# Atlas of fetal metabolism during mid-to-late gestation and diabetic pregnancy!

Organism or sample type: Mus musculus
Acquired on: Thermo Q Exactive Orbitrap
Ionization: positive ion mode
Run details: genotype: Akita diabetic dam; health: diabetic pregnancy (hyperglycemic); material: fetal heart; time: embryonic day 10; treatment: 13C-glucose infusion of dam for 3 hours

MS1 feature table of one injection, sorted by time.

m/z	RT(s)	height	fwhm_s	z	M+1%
395.1095	519	1.6e5	19	-	-
216.0147	519	1.2e5	23	-	-
212.1058	519	7.4e4	39	-	-
256.1657	519	6.9e4	439	-	-
212.0543	519	6.7e4	16	-	-
342.0699	519	4.7e4	19	-	-
212.0784	519	4.7e4	36	-	-
249.9992	519	4.2e4	20	-	-
212.1236	519	4.0e4	23	-	-
212.1162	519	3.3e4	48	-	-
384.0570	519	2.5e4	13	-	-
519.1792	519	2.2e4	39	-	-
136.0971	519	2.0e4	20	-	-
345.0817	519	2.0e4	16	-	-
339.0706	519	1.9e4	13	-	-
192.0505	519	1.9e4	19	-	-
188.0555	519	1.8e4	16	-	-
212.0212	519	1.8e4	23	-	-
172.0971	519	1.8e4	436	-	-
246.1339	519	1.8e4	152	-	-
432.2383	519	1.6e4	169	-	-
173.0924	519	1.6e4	328	-	-
143.0818	519	1.6e4	184	-	-
193.1339	519	1.4e4	100	-	-
359.0964	519	1.3e4	16	-	-
290.0206	522	2.0e5	20	-	-
204.0870	522	2.0e5	20	-	-
168.0294	522	2.0e5	45	1	9
819.1255	522	1.7e5	16	1	36
445.0613	522	1.5e5	20	-	-
634.1153	522	1.5e5	13	-	-
639.0735	522	1.1e5	16	-	-
257.1537	522	1.1e5	45	1	13
614.1097	522	1.0e5	20	1	25
213.0405	522	9.7e4	20	-	-
483.0461	522	7.1e4	13	-	-
260.0533	522	5.6e4	16	-	-
536.0795	522	4.9e4	16	-	-
215.0945	522	4.9e4	58	-	-
628.1261	522	4.7e4	20	1	43
450.0190	522	4.7e4	23	-	-
613.1063	522	4.6e4	20	-	-
315.1064	522	4.4e4	16	-	-
656.0978	522	4.3e4	13	-	-
841.1068	522	4.0e4	13	-	-
631.1361	522	3.7e4	20	-	-
146.0272	522	3.3e4	16	-	-
519.1274	522	2.9e4	16	-	-
313.1757	522	2.9e4	176	-	-
206.0668	522	2.8e4	68	-	-
195.0168	522	2.6e4	13	-	-
850.1090	522	2.6e4	13	-	-
132.1022	522	2.5e4	152	-	-
138.0552	522	2.4e4	20	-	-
431.0476	522	2.2e4	16	-	-
210.1073	522	2.1e4	13	-	-
442.1856	522	2.1e4	20	-	-
661.0559	522	2.0e4	13	-	-
329.0052	522	1.9e4	285	-	-
185.0560	522	1.9e4	36	-	-
291.0169	522	1.8e4	16	-	-
825.1462	522	1.8e4	13	-	-
178.0358	522	1.7e4	450	-	-
491.0332	522	1.6e4	16	-	-
450.1281	522	1.5e4	16	-	-
256.0073	522	1.3e4	13	-	-
166.0978	522	1.3e4	136	-	-
166.0866	522	1.2e4	124	-	-
191.0666	525	1.7e5	20	-	-
195.0429	525	1.2e5	23	-	-
615.1551	525	1.0e5	20	1	24
241.0313	525	9.6e4	20	-	-
630.0720	525	9.3e4	26	1	27
304.1029	525	9.0e4	16	-	-
171.0055	525	9.0e4	20	-	-
380.1238	525	7.0e4	20	-	-
188.0322	525	5.5e4	20	-	-
211.9612	525	5.0e4	20	-	-
307.1131	525	4.0e4	16	-	-
182.0663	525	3.6e4	20	-	-
240.1426	525	3.5e4	190	-	-
176.0669	525	3.0e4	16	-	-
174.0156	525	2.9e4	17	-	-
152.0556	525	2.6e4	20	-	-
237.9965	525	2.6e4	20	-	-
422.0362	525	2.2e4	16	-	-
255.0649	525	2.1e4	16	-	-
175.0829	525	2.0e4	20	-	-
272.0880	525	1.7e4	20	-	-
639.1246	525	1.4e4	23	-	-
405.0100	525	1.1e4	13	-	-
217.1549	529	1.7e5	20	1	14
324.1292	529	1.0e5	20	1	30
223.0925	529	6.4e4	36	1	22
169.0247	529	5.1e4	20	-	-
564.0986	529	4.3e4	13	-	-
90.0921	529	3.8e4	29	-	-
262.0689	529	3.5e4	16	-	-
515.1486	529	2.9e4	16	-	-
330.1491	529	2.9e4	16	-	-
186.0512	529	2.3e4	20	-	-
229.1128	529	1.7e4	26	-	-
214.0148	529	1.7e4	17	-	-
300.0386	529	1.7e4	26	-	-
240.1710	529	1.6e4	23	-	-
342.2026	529	1.4e4	23	-	-
196.0809	529	1.3e4	82	-	-
652.0528	529	1.2e4	20	-	-
235.0928	532	2.2e5	20	1	11
375.0443	532	9.1e4	13	-	-
749.1089	532	4.8e4	16	-	-
297.1015	532	3.8e4	23	-	-
298.1048	532	3.4e4	23	-	-
413.0294	532	3.3e4	13	-	-
309.1659	532	2.6e4	13	-	-
284.1973	532	2.5e4	42	-	-
382.2008	532	2.4e4	29	-	-
156.0703	532	2.4e4	13	-	-
299.1081	532	1.8e4	20	-	-
143.0398	532	1.3e4	33	-	-
212.0684	532	1.1e4	23	-	-
158.0967	532	9.5e3	16	-	-
234.0773	535	2.6e5	49	1	8
220.0040	535	1.3e5	16	-	-
325.0927	535	9.1e4	13	-	-
494.0818	535	8.7e4	13	-	-
232.1407	535	7.1e4	13	-	-
185.9906	535	5.8e4	13	-	-
422.1249	535	5.0e4	23	-	-
569.0563	535	4.7e4	16	-	-
382.1347	535	4.6e4	20	-	-
327.0091	535	4.4e4	16	-	-
141.9808	535	2.9e4	16	-	-
262.0269	535	2.7e4	13	-	-
522.2034	535	2.1e4	42	-	-
263.0866	535	1.7e4	33	-	-
316.1622	535	1.6e4	33	-	-
284.0980	535	1.2e4	20	-	-
305.0276	539	2.4e5	13	-	-
276.1557	539	1.9e5	13	-	-
262.1036	539	1.9e5	19	1	11
446.0471	539	9.4e4	13	-	-
349.0546	539	7.8e4	16	1	19
268.1030	539	7.7e4	23	1	16
205.0353	539	5.8e4	19	-	-
179.9826	539	4.2e4	23	-	-
295.1501	539	3.4e4	46	-	-
241.0493	539	2.4e4	19	-	-
143.0238	539	1.9e4	19	-	-
137.0460	539	1.4e4	13	-	-
296.0980	542	1.0e5	26	-	-
299.9702	542	6.9e4	10	-	-
203.0530	542	6.8e4	13	-	-
131.1182	542	4.7e4	23	-	-
142.0716	542	3.6e4	19	-	-
142.0325	542	3.2e4	19	-	-
302.1179	542	2.9e4	23	-	-
231.0269	542	2.6e4	23	-	-
160.1083	542	2.5e4	26	-	-
278.0872	542	2.3e4	26	-	-
184.1017	542	2.1e4	36	-	-
326.1085	542	1.7e4	23	-	-
244.0795	542	1.7e4	13	-	-
279.0917	542	1.1e4	26	-	-
624.0835	542	9.9e3	13	-	-
248.0767	545	2.0e5	13	-	-
261.9854	545	6.7e4	13	-	-
221.0772	545	6.3e4	19	-	-
249.0800	545	6.0e4	16	-	-
250.0835	545	4.9e4	16	-	-
104.1184	545	4.2e4	10	-	-
176.0557	545	4.1e4	19	-	-
251.0868	545	3.5e4	16	-	-
142.0448	545	3.5e4	22	-	-
210.0613	545	3.3e4	16	-	-
180.0874	545	3.3e4	48	-	-
359.9622	545	3.2e4	10	-	-
142.0209	545	3.2e4	19	-	-
248.0531	545	2.9e4	29	-	-
579.8623	545	2.0e4	13	-	-
372.0459	545	2.0e4	13	-	-
218.1248	545	2.0e4	16	-	-
338.0768	545	1.7e4	13	-	-
253.0088	545	1.6e4	19	-	-
142.0313	545	1.4e4	19	-	-
336.0927	545	1.4e4	23	-	-
392.1123	545	1.3e4	13	-	-
192.0506	545	1.2e4	23	-	-
459.9029	548	2.6e5	13	-	-
184.0244	548	1.5e5	16	-	-
335.0738	548	9.3e4	16	-	-
104.0946	548	7.5e4	23	-	-
304.0793	548	6.9e4	19	1	29
481.8849	548	5.5e4	16	-	-
557.8802	548	4.6e4	13	-	-
279.0477	548	3.9e4	13	-	-
104.0925	548	3.7e4	17	-	-
200.0193	548	3.1e4	16	-	-
443.9430	548	2.5e4	13	-	-
248.0874	548	2.4e4	16	-	-
